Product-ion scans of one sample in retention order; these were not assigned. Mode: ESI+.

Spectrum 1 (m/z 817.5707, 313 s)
{"ms2": [[213.161, 1], [245.150, 2], [319.238, 1], [337.248, 4], [338.252, 1], [355.259, 100], [356.262, 27], [357.265, 3], [373.269, 57], [374.272, 16], [375.275, 2], [391.279, 2]]}

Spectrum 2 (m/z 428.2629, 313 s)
{"ms2": [[107.085, 2], [119.084, 3], [133.100, 2], [145.099, 4], [147.115, 4], [159.115, 4], [161.130, 3], [185.131, 2], [199.145, 6], [213.161, 7], [227.142, 3], [227.177, 4], [241.192, 2], [245.150, 7], [247.165, 4], [254.200, 4], [255.206, 2], [261.180, 3], [273.181, 3], [319.237, 3], [337.247, 4], [355.258, 100], [356.262, 25], [357.265, 4], [373.268, 5], [393.206, 4], [411.215, 13], [412.220, 4]]}

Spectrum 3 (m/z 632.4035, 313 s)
{"ms2": [[159.114, 1], [213.161, 3], [245.149, 3], [247.168, 1], [255.208, 1], [259.164, 1], [273.179, 1], [319.237, 2], [337.247, 4], [355.258, 100], [356.261, 26], [357.265, 5], [373.268, 14], [374.272, 3], [401.249, 1], [410.253, 2], [410.753, 1], [419.258, 1], [428.264, 2], [429.225, 3], [447.236, 24], [448.240, 5], [449.244, 1], [465.246, 49], [466.249, 13], [467.249, 3], [483.255, 8], [484.260, 2]]}

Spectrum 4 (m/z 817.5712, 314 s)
{"ms2": [[213.161, 1], [245.149, 2], [319.238, 2], [337.249, 4], [338.251, 1], [355.259, 100], [356.262, 26], [357.265, 4], [373.269, 47], [374.273, 14], [375.275, 2], [391.279, 1]]}

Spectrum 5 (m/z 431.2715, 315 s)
{"ms2": [[107.086, 1], [121.101, 1], [133.101, 1], [145.100, 3], [147.115, 2], [159.116, 2], [171.114, 2], [185.130, 2], [199.145, 2], [213.164, 2], [215.170, 1], [227.178, 2], [241.191, 1], [245.150, 2], [246.154, 1], [248.172, 1], [254.196, 2], [255.207, 1], [273.184, 2], [355.260, 22], [356.262, 9], [357.266, 3], [393.207, 3], [394.212, 1], [411.217, 10], [412.214, 5], [429.227, 14], [431.271, 100]]}

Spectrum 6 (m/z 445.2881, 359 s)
{"ms2": [[429.225, 3], [431.241, 4], [432.253, 2], [443.216, 4], [443.274, 14], [445.286, 100]]}

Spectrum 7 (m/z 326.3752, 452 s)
{"ms2": [[186.219, 23], [326.377, 100]]}

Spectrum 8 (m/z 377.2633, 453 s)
{"ms2": [[67.057, 7], [93.020, 7], [93.070, 4], [95.085, 8], [98.975, 5], [99.020, 4], [107.085, 4], [109.100, 9], [112.027, 29], [121.033, 4], [123.119, 5], [131.000, 55], [132.000, 4], [149.010, 43], [150.014, 4], [167.022, 17], [223.047, 12], [263.236, 7], [319.194, 34], [320.192, 12], [321.201, 5], [337.203, 100], [338.206, 48], [339.208, 7], [341.203, 7], [355.215, 10], [356.224, 6], [377.262, 81]]}

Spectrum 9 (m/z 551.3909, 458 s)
{"ms2": [[95.087, 2], [109.099, 3], [112.029, 4], [123.118, 2], [131.001, 23], [133.100, 2], [137.132, 2], [149.010, 18], [163.150, 3], [167.021, 5], [197.118, 37], [206.123, 23], [223.047, 3], [243.142, 15], [263.235, 11], [319.192, 18], [320.194, 3], [337.202, 69], [337.270, 7], [338.207, 13], [339.208, 3], [355.213, 6], [356.217, 2], [374.255, 100], [374.756, 47], [375.254, 10], [376.256, 3], [393.230, 7]]}

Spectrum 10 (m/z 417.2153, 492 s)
{"ms2": [[98.975, 8], [175.109, 3], [325.214, 100], [326.219, 22], [327.222, 7], [397.200, 3]]}

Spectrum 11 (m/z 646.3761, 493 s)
{"ms2": [[161.058, 24], [162.062, 2], [175.111, 7], [176.114, 2], [177.089, 4], [205.085, 4], [217.120, 94], [218.124, 12], [219.130, 2], [255.135, 2], [261.147, 53], [262.150, 9], [263.151, 1], [269.153, 3], [325.214, 100], [326.218, 20], [327.221, 2], [367.225, 6], [368.235, 1], [391.225, 3], [392.228, 1]]}

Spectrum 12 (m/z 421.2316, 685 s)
{"ms2": [[146.983, 4], [147.117, 7], [191.141, 4], [262.047, 19], [278.079, 23], [280.075, 8], [321.144, 5], [325.147, 4], [326.152, 3], [342.013, 3], [344.668, 8], [352.678, 100], [353.179, 44], [353.679, 28], [354.180, 11], [354.674, 6], [403.207, 12], [419.273, 3], [421.233, 5]]}

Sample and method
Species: Mus musculus
MS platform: impact
Method: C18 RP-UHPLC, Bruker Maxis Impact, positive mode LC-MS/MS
